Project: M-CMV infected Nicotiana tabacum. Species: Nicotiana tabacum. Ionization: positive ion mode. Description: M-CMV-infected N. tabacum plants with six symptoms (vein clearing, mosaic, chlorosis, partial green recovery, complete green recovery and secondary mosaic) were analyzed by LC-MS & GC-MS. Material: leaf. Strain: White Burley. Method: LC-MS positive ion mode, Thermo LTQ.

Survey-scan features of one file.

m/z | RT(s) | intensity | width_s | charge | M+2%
310.1 | 142 | 1.8e4 | 5 | - | -
176.1 | 142 | 3.0e4 | 5 | - | -
281.2 | 142 | 2.3e4 | 3 | - | -
697.2 | 142 | 2.1e4 | 1 | - | -
526.5 | 142 | 2.0e4 | 2 | - | -
246.2 | 142 | 1.7e4 | 3 | - | -
92.1 | 143 | 3.4e4 | 23 | - | -
445.9 | 143 | 2.8e4 | 10 | - | -
323.2 | 143 | 2.0e4 | 7 | - | -
334.4 | 143 | 1.8e4 | 7 | - | -
264.1 | 143 | 1.6e4 | 8 | - | -
117.0 | 143 | 2.0e4 | 27 | - | -
450.2 | 144 | 2.4e4 | 3 | - | -
160.1 | 144 | 2.1e4 | 12 | - | -
152.0 | 144 | 8.6e4 | 2 | - | -
91.0 | 144 | 6.5e4 | 39 | - | -
190.1 | 144 | 4.1e4 | 2 | - | -
85.0 | 144 | 2.9e4 | 23 | - | -
294.2 | 145 | 1.7e4 | 3 | - | -
230.1 | 145 | 1.7e4 | 3 | - | -
265.3 | 145 | 2.6e4 | 2 | - | -
353.2 | 145 | 1.9e4 | 4 | - | -
726.6 | 145 | 1.7e4 | 3 | - | -
442.1 | 145 | 5.4e4 | 3 | 1 | -
416.2 | 145 | 2.3e4 | 2 | - | -
340.3 | 145 | 2.0e4 | 2 | - | -
260.2 | 145 | 2.0e4 | 3 | - | -
221.1 | 145 | 1.8e4 | 3 | - | -
295.1 | 146 | 7.4e4 | 4 | - | -
119.0 | 146 | 2.2e4 | 40 | - | -
335.2 | 146 | 1.7e4 | 6 | - | -
509.3 | 146 | 3.9e4 | 2 | 1 | 18
165.0 | 146 | 2.4e4 | 22 | - | -
519.2 | 146 | 1.7e4 | 3 | 1 | -
379.2 | 147 | 3.0e4 | 2 | - | -
172.1 | 147 | 2.2e4 | 7 | - | -
390.6 | 148 | 1.7e4 | 6 | - | -
182.1 | 148 | 6.8e4 | 3 | - | -
219.2 | 148 | 5.3e4 | 2 | - | -
454.0 | 148 | 3.2e4 | 3 | - | -
430.2 | 148 | 1.8e4 | 2 | - | -
548.5 | 148 | 1.7e4 | 4 | - | -
268.1 | 148 | 1.7e4 | 15 | - | -
193.1 | 148 | 8.9e4 | 2 | - | -
708.8 | 148 | 7.9e4 | 2 | 1 | -
292.4 | 148 | 4.5e4 | 10 | - | -
439.2 | 148 | 4.3e4 | 2 | - | -
453.8 | 148 | 3.0e4 | 3 | - | -
648.6 | 148 | 2.2e4 | 2 | - | -
415.0 | 148 | 2.1e4 | 4 | - | -
457.1 | 148 | 1.7e4 | 2 | - | -
733.1 | 148 | 1.7e4 | 2 | - | -
451.4 | 148 | 1.6e4 | 4 | - | -
564.5 | 149 | 3.0e4 | 3 | - | -
200.1 | 149 | 2.9e4 | 23 | - | -
568.5 | 149 | 2.7e4 | 2 | - | -
428.3 | 149 | 2.7e4 | 2 | - | -
730.5 | 149 | 1.9e4 | 3 | - | -
310.2 | 149 | 1.9e4 | 3 | - | -
569.5 | 149 | 1.9e4 | 4 | 1 | -
308.2 | 149 | 4.6e4 | 2 | - | -
192.2 | 149 | 4.0e4 | 2 | - | -
583.8 | 149 | 2.6e4 | 9 | - | -
359.3 | 149 | 2.2e4 | 2 | - | -
262.3 | 150 | 6.9e4 | 2 | 1 | -
466.3 | 150 | 3.6e4 | 2 | 1 | -
303.6 | 150 | 3.4e4 | 3 | - | -
330.3 | 150 | 2.2e4 | 2 | - | -
144.1 | 150 | 1.7e4 | 26 | - | -
346.1 | 151 | 5.4e4 | 3 | 1 | 22
496.4 | 151 | 4.9e4 | 2 | 1 | 20
246.0 | 151 | 1.9e4 | 9 | - | -
173.1 | 151 | 1.7e4 | 8 | - | -
249.1 | 151 | 1.7e4 | 2 | - | -
227.1 | 152 | 6.9e4 | 2 | - | -
276.0 | 152 | 5.6e4 | 2 | 1 | -
392.1 | 152 | 4.5e4 | 3 | 1 | -
145.1 | 152 | 4.2e4 | 3 | - | -
187.1 | 152 | 3.5e4 | 3 | - | -
146.0 | 152 | 3.2e4 | 5 | - | -
484.5 | 152 | 2.9e4 | 3 | 1 | -
201.0 | 152 | 5.5e4 | 3 | - | -
372.0 | 152 | 3.7e4 | 2 | - | -
370.0 | 152 | 2.7e4 | 2 | - | -
373.2 | 152 | 1.7e4 | 2 | - | -
371.3 | 152 | 1.7e4 | 4 | - | -
413.2 | 152 | 4.6e4 | 2 | 1 | 11
309.3 | 152 | 3.9e4 | 2 | - | -
281.1 | 152 | 2.2e4 | 3 | - | -
235.2 | 152 | 1.9e4 | 5 | - | -
257.3 | 152 | 1.7e4 | 2 | - | -
218.1 | 153 | 2.3e4 | 10 | - | -
534.2 | 153 | 1.8e4 | 4 | - | -
618.9 | 153 | 6.6e4 | 1 | - | -
254.3 | 153 | 6.5e4 | 2 | - | -
616.9 | 153 | 6.3e4 | 1 | - | -
193.2 | 153 | 3.9e4 | 2 | - | -
354.1 | 153 | 3.8e4 | 2 | - | -
385.2 | 153 | 3.2e4 | 2 | - | -
401.2 | 153 | 2.6e4 | 4 | - | -
464.2 | 153 | 2.2e4 | 4 | - | -
426.2 | 153 | 2.0e4 | 3 | - | -
668.2 | 153 | 1.8e4 | 3 | - | -
174.1 | 154 | 4.9e4 | 2 | - | -
162.1 | 154 | 2.5e4 | 10 | - | -
359.4 | 154 | 2.3e4 | 2 | - | -
294.6 | 154 | 1.7e4 | 4 | - | -
433.3 | 154 | 3.5e4 | 2 | - | -
295.6 | 155 | 4.4e4 | 3 | - | -
578.2 | 155 | 1.7e4 | 2 | - | -
86.1 | 155 | 1.7e4 | 21 | - | -
256.2 | 156 | 1.7e4 | 4 | - | -
252.1 | 156 | 4.4e4 | 2 | - | -
234.2 | 156 | 4.3e4 | 3 | - | -
220.1 | 156 | 2.4e4 | 8 | - | -
290.7 | 156 | 2.2e4 | 3 | - | -
355.1 | 156 | 1.9e4 | 4 | - | -
361.4 | 156 | 1.7e4 | 2 | - | -
213.9 | 157 | 8.2e4 | 2 | - | -
219.1 | 157 | 6.7e4 | 2 | - | -
179.1 | 157 | 3.8e4 | 2 | - | -
215.0 | 157 | 3.5e4 | 2 | - | -
251.1 | 157 | 2.3e4 | 2 | - | -
365.4 | 157 | 2.2e4 | 5 | - | -
228.2 | 157 | 1.9e4 | 2 | - | -
409.2 | 157 | 4.9e4 | 2 | 1 | -
213.1 | 157 | 2.7e4 | 4 | - | -
225.2 | 157 | 2.5e4 | 3 | - | -
403.2 | 157 | 2.2e4 | 2 | - | -
229.1 | 157 | 2.0e4 | 3 | - | -
455.3 | 158 | 7.5e4 | 2 | - | -
306.3 | 158 | 5.0e4 | 2 | 1 | -
456.3 | 158 | 4.7e4 | 2 | - | -
221.1 | 158 | 3.6e4 | 2 | - | -
461.3 | 158 | 2.7e4 | 2 | 1 | -
265.2 | 158 | 2.5e4 | 2 | - | -
248.1 | 158 | 2.3e4 | 2 | - | -
140.1 | 158 | 1.9e4 | 2 | - | -
284.1 | 158 | 7.6e4 | 2 | 1 | -
211.2 | 158 | 5.0e4 | 2 | - | -
299.9 | 158 | 4.3e4 | 2 | - | -
468.9 | 158 | 2.9e4 | 2 | 1 | -
576.3 | 158 | 2.0e4 | 3 | - | -
347.5 | 158 | 2.0e4 | 3 | - | -
572.1 | 158 | 1.8e4 | 4 | - | -
290.3 | 158 | 1.8e4 | 2 | - | -
401.2 | 158 | 1.7e4 | 2 | - | -
303.1 | 158 | 1.6e4 | 3 | - | -
421.4 | 158 | 8.0e4 | 2 | - | -
365.1 | 158 | 3.3e4 | 2 | - | -
435.3 | 158 | 2.8e4 | 2 | - | -
336.3 | 158 | 2.7e4 | 4 | - | -
440.2 | 158 | 2.6e4 | 2 | - | -
559.3 | 158 | 2.6e4 | 2 | 1 | -
437.0 | 158 | 2.4e4 | 2 | - | -
427.3 | 158 | 2.3e4 | 1 | - | -
356.3 | 158 | 2.2e4 | 2 | - | -
436.0 | 158 | 2.1e4 | 2 | - | -
388.1 | 158 | 2.0e4 | 4 | - | -
426.2 | 158 | 1.9e4 | 4 | - | -
557.3 | 158 | 1.8e4 | 2 | - | -
434.8 | 158 | 1.8e4 | 3 | - | -
412.3 | 158 | 1.7e4 | 3 | - | -
423.3 | 158 | 1.6e4 | 4 | - | -
352.2 | 159 | 7.4e4 | 2 | - | -
324.1 | 159 | 7.3e4 | 2 | - | -
329.3 | 159 | 6.6e4 | 2 | - | -
190.2 | 159 | 5.7e4 | 2 | - | -
354.1 | 159 | 4.9e4 | 2 | - | -
254.2 | 159 | 4.9e4 | 2 | - | -
336.0 | 159 | 3.5e4 | 2 | - | -
167.1 | 159 | 3.5e4 | 10 | - | -
357.4 | 159 | 3.4e4 | 3 | - | -
433.7 | 159 | 2.5e4 | 2 | - | -
428.2 | 159 | 2.0e4 | 3 | - | -
443.1 | 159 | 1.8e4 | 4 | - | -
581.3 | 159 | 1.8e4 | 2 | 1 | -
439.3 | 159 | 1.6e4 | 2 | - | -
308.2 | 159 | 1.6e4 | 3 | - | -
373.6 | 159 | 4.9e4 | 2 | - | -
590.2 | 159 | 3.6e4 | 3 | - | -
588.8 | 159 | 2.2e4 | 2 | - | -
479.7 | 159 | 1.8e4 | 5 | - | -
577.2 | 159 | 1.7e4 | 4 | - | -
612.3 | 159 | 1.7e4 | 2 | - | -
444.1 | 159 | 1.7e4 | 2 | - | -
291.3 | 160 | 8.0e4 | 3 | - | -
387.2 | 160 | 5.0e4 | 3 | - | -
448.1 | 160 | 4.9e4 | 3 | - | -
216.2 | 160 | 4.0e4 | 2 | - | -
383.3 | 160 | 3.8e4 | 3 | - | -
257.9 | 160 | 3.8e4 | 2 | - | -
381.2 | 160 | 3.2e4 | 2 | - | -
596.9 | 160 | 2.9e4 | 4 | - | -
316.1 | 160 | 2.5e4 | 3 | - | -
774.4 | 160 | 2.3e4 | 5 | - | -
573.5 | 160 | 2.1e4 | 4 | - | -
347.1 | 160 | 2.1e4 | 2 | - | -
597.9 | 160 | 2.1e4 | 2 | - | -
434.3 | 160 | 2.1e4 | 2 | - | -
594.2 | 160 | 1.9e4 | 2 | - | -
608.4 | 160 | 1.8e4 | 4 | - | -
599.3 | 160 | 1.7e4 | 4 | - | -
384.9 | 160 | 8.4e4 | 2 | - | -
606.2 | 160 | 7.7e4 | 2 | - | -
622.3 | 160 | 5.3e4 | 3 | - | -
591.2 | 160 | 5.3e4 | 2 | 1 | -
628.3 | 160 | 4.5e4 | 2 | 1 | -
609.2 | 160 | 4.1e4 | 2 | 1 | -
258.2 | 160 | 4.1e4 | 3 | - | -
389.3 | 160 | 4.0e4 | 4 | - | -
605.3 | 160 | 3.2e4 | 2 | - | -
621.8 | 160 | 3.1e4 | 3 | - | -
454.2 | 160 | 2.8e4 | 2 | - | -
611.2 | 160 | 2.2e4 | 2 | - | -
616.0 | 160 | 1.7e4 | 2 | - | -
367.2 | 161 | 6.0e4 | 2 | - | -
206.1 | 161 | 5.4e4 | 3 | - | -
422.2 | 161 | 2.7e4 | 4 | - | -
268.1 | 161 | 2.1e4 | 3 | - | -
413.3 | 161 | 2.1e4 | 2 | - | -
620.6 | 161 | 1.7e4 | 2 | - | -
150.1 | 161 | 5.6e4 | 8 | - | -
302.1 | 161 | 3.0e4 | 3 | - | -
245.2 | 161 | 2.4e4 | 5 | - | -
131.1 | 161 | 2.3e4 | 6 | - | -
568.5 | 161 | 1.9e4 | 3 | - | -
536.2 | 161 | 6.6e4 | 2 | 1 | -
198.9 | 162 | 5.2e4 | 5 | - | -
328.4 | 162 | 3.3e4 | 2 | - | -
174.1 | 162 | 2.9e4 | 2 | - | -
252.2 | 162 | 2.7e4 | 2 | - | -
119.0 | 162 | 2.4e4 | 6 | - | -
191.1 | 162 | 2.3e4 | 3 | - | -
129.1 | 162 | 1.7e4 | 8 | - | -
702.2 | 162 | 4.7e4 | 2 | 1 | -
333.1 | 162 | 4.3e4 | 2 | - | -
210.1 | 162 | 3.6e4 | 6 | - | -
166.1 | 162 | 2.2e4 | 7 | - | -
220.1 | 162 | 1.7e4 | 5 | - | -
357.4 | 163 | 4.8e4 | 2 | - | -
227.2 | 163 | 4.3e4 | 2 | - | -
713.6 | 163 | 2.7e4 | 2 | 1 | -
334.4 | 163 | 2.6e4 | 2 | - | -
165.0 | 163 | 2.2e4 | 5 | - | -
295.2 | 163 | 5.7e4 | 3 | - | -
152.1 | 163 | 3.2e4 | 6 | - | -
762.5 | 163 | 2.7e4 | 2 | 1 | -
212.1 | 163 | 2.2e4 | 5 | - | -
692.7 | 163 | 1.9e4 | 2 | - | -
194.1 | 163 | 1.9e4 | 5 | - | -
440.7 | 163 | 1.8e4 | 2 | - | -
344.3 | 164 | 8.3e4 | 3 | 1 | 26
256.3 | 164 | 2.6e4 | 5 | - | -
457.3 | 164 | 5.6e4 | 3 | 1 | -
414.2 | 164 | 5.1e4 | 2 | - | -
419.4 | 164 | 2.8e4 | 3 | - | -
246.1 | 164 | 1.9e4 | 6 | - | -
483.4 | 164 | 1.7e4 | 4 | - | -
452.1 | 165 | 4.3e4 | 2 | - | -
441.3 | 165 | 3.4e4 | 2 | 1 | -
436.3 | 165 | 3.0e4 | 2 | - | -
266.2 | 165 | 2.1e4 | 6 | - | -
716.3 | 165 | 1.9e4 | 1 | 1 | -
403.5 | 165 | 1.7e4 | 3 | - | -
172.1 | 165 | 1.7e4 | 6 | - | -
558.5 | 165 | 1.6e4 | 3 | - | -
494.1 | 165 | 6.1e4 | 1 | 1 | -
445.4 | 165 | 2.4e4 | 2 | - | -
190.1 | 165 | 2.4e4 | 5 | - | -
468.3 | 165 | 2.3e4 | 3 | - | -
495.0 | 165 | 2.0e4 | 4 | - | -
156.1 | 165 | 1.9e4 | 2 | - | -
219.2 | 165 | 1.8e4 | 5 | - | -
434.2 | 165 | 7.6e4 | 2 | 1 | -
499.3 | 165 | 7.5e4 | 2 | 1 | 21
363.4 | 165 | 3.1e4 | 11 | - | -
303.5 | 165 | 3.0e4 | 9 | - | -
484.5 | 165 | 2.2e4 | 2 | - | -
309.2 | 165 | 1.8e4 | 5 | - | -
616.2 | 166 | 6.1e4 | 2 | 1 | -
484.0 | 166 | 4.8e4 | 5 | - | -
377.4 | 166 | 3.1e4 | 2 | - | -
611.4 | 166 | 2.3e4 | 3 | - | -
378.4 | 166 | 2.2e4 | 2 | - | -
415.3 | 166 | 1.8e4 | 5 | - | -
619.4 | 166 | 1.8e4 | 2 | - | -
326.0 | 166 | 1.7e4 | 2 | - | -
508.1 | 166 | 7.7e4 | 2 | - | -
331.1 | 166 | 6.5e4 | 2 | - | -
852.1 | 166 | 4.7e4 | 2 | - | -
230.4 | 166 | 3.1e4 | 2 | - | -
510.2 | 166 | 3.0e4 | 2 | - | -
653.1 | 166 | 2.9e4 | 2 | 1 | -
498.2 | 166 | 2.6e4 | 3 | - | -
488.0 | 166 | 2.5e4 | 2 | - | -
482.2 | 166 | 2.2e4 | 2 | - | -
651.2 | 166 | 2.2e4 | 2 | - | -
231.3 | 167 | 8.9e4 | 2 | - | -
275.0 | 167 | 5.2e4 | 2 | - | -
480.0 | 167 | 4.0e4 | 2 | 1 | -
853.9 | 167 | 3.9e4 | 2 | - | -
272.2 | 167 | 3.1e4 | 3 | - | -
420.4 | 167 | 2.6e4 | 3 | - | -
618.6 | 167 | 2.4e4 | 2 | - | -
643.6 | 167 | 2.4e4 | 2 | - | -
555.0 | 167 | 2.2e4 | 2 | - | -
284.2 | 167 | 2.1e4 | 4 | - | -
361.4 | 167 | 2.1e4 | 3 | - | -
638.1 | 167 | 1.7e4 | 2 | - | -
855.4 | 167 | 1.6e4 | 2 | 1 | -
224.1 | 167 | 8.3e4 | 3 | - | -
82.8 | 167 | 7.4e4 | 4 | - | -
231.9 | 167 | 6.4e4 | 2 | - | -
351.1 | 167 | 3.8e4 | 2 | - | -
274.2 | 167 | 3.5e4 | 5 | - | -
656.3 | 167 | 3.2e4 | 3 | - | -
234.0 | 167 | 2.6e4 | 18 | - | -
283.2 | 167 | 2.5e4 | 3 | - | -
596.3 | 167 | 2.3e4 | 3 | - | -
232.8 | 167 | 2.2e4 | 2 | - | -
487.3 | 167 | 2.2e4 | 3 | - | -
486.2 | 167 | 2.2e4 | 2 | - | -
589.7 | 167 | 2.1e4 | 4 | - | -
618.1 | 167 | 2.0e4 | 2 | - | -
511.7 | 167 | 1.9e4 | 3 | - | -
419.3 | 167 | 5.5e4 | 1 | - | -
352.1 | 167 | 2.7e4 | 3 | - | -
287.1 | 168 | 4.1e4 | 5 | - | -
339.3 | 168 | 3.4e4 | 2 | - | -
464.0 | 168 | 1.7e4 | 3 | - | -
194.1 | 168 | 5.4e4 | 3 | - | -
282.1 | 168 | 2.9e4 | 2 | - | -
379.3 | 168 | 1.7e4 | 7 | - | -
374.3 | 169 | 3.5e4 | 2 | - | -
427.6 | 169 | 3.3e4 | 9 | - | -
349.4 | 169 | 3.0e4 | 2 | - | -
429.3 | 169 | 2.2e4 | 3 | - | -
570.0 | 169 | 2.2e4 | 2 | - | -
410.7 | 169 | 1.7e4 | 3 | - | -
430.3 | 169 | 8.9e4 | 2 | 1 | 18
424.2 | 169 | 3.3e4 | 2 | - | -
353.2 | 169 | 2.3e4 | 3 | - | -
289.5 | 169 | 2.0e4 | 4 | - | -
214.2 | 169 | 2.0e4 | 6 | - | -
411.4 | 170 | 7.3e4 | 2 | 1 | -
375.3 | 170 | 3.0e4 | 3 | - | -
175.1 | 170 | 2.2e4 | 3 | - | -
437.3 | 170 | 1.7e4 | 7 | 1 | -
296.2 | 170 | 1.7e4 | 3 | - | -
321.1 | 170 | 3.1e4 | 6 | - | -
174.1 | 170 | 2.7e4 | 4 | - | -
496.4 | 170 | 1.8e4 | 3 | - | -
317.3 | 170 | 3.9e4 | 2 | - | -
245.2 | 170 | 3.5e4 | 2 | - | -
334.3 | 170 | 1.8e4 | 4 | - | -
210.0 | 171 | 3.8e4 | 11 | - | -
302.2 | 171 | 3.7e4 | 4 | - | -
328.3 | 171 | 3.2e4 | 2 | - | -
311.4 | 171 | 2.3e4 | 3 | - | -
398.2 | 171 | 2.0e4 | 2 | - | -
433.0 | 171 | 1.9e4 | 6 | - | -
403.3 | 171 | 1.8e4 | 5 | - | -
255.4 | 171 | 1.7e4 | 9 | - | -
252.1 | 171 | 7.5e4 | 2 | 1 | -
257.2 | 171 | 5.8e4 | 2 | 1 | 16
340.3 | 171 | 4.8e4 | 2 | 1 | 23
742.6 | 171 | 4.3e4 | 3 | 1 | 20
332.3 | 171 | 2.5e4 | 3 | - | -
306.2 | 171 | 2.0e4 | 5 | - | -
341.5 | 171 | 2.0e4 | 3 | - | -
365.3 | 171 | 1.9e4 | 3 | - | -
473.2 | 171 | 1.8e4 | 4 | - | -
188.1 | 172 | 8.4e4 | 2 | - | -
425.3 | 172 | 7.7e4 | 2 | 1 | -
347.5 | 172 | 3.5e4 | 7 | - | -
339.3 | 172 | 3.3e4 | 3 | - | -
456.2 | 172 | 2.3e4 | 1 | - | -
457.4 | 172 | 1.7e4 | 3 | - | -
488.2 | 172 | 5.4e4 | 2 | - | -
493.3 | 172 | 2.5e4 | 3 | - | -
487.4 | 172 | 2.2e4 | 2 | - | -
573.4 | 172 | 1.9e4 | 5 | - | -
337.3 | 172 | 1.8e4 | 4 | - | -
530.3 | 172 | 1.8e4 | 2 | - | -
362.3 | 172 | 1.7e4 | 3 | - | -
355.4 | 173 | 5.3e4 | 1 | - | -
563.0 | 173 | 5.3e4 | 2 | 1 | -
562.4 | 173 | 2.6e4 | 4 | - | -
361.3 | 173 | 2.3e4 | 3 | - | -
564.4 | 173 | 1.7e4 | 5 | 1 | -
356.1 | 173 | 3.4e4 | 3 | - | -
388.3 | 173 | 9.2e4 | 2 | - | -
389.4 | 173 | 8.1e4 | 2 | - | -
395.3 | 173 | 5.3e4 | 2 | 1 | -
286.3 | 173 | 3.3e4 | 4 | - | -
284.3 | 173 | 1.9e4 | 3 | - | -
601.5 | 173 | 1.6e4 | 2 | - | -
256.3 | 174 | 8.3e4 | 3 | - | -
416.3 | 174 | 4.8e4 | 2 | 1 | -
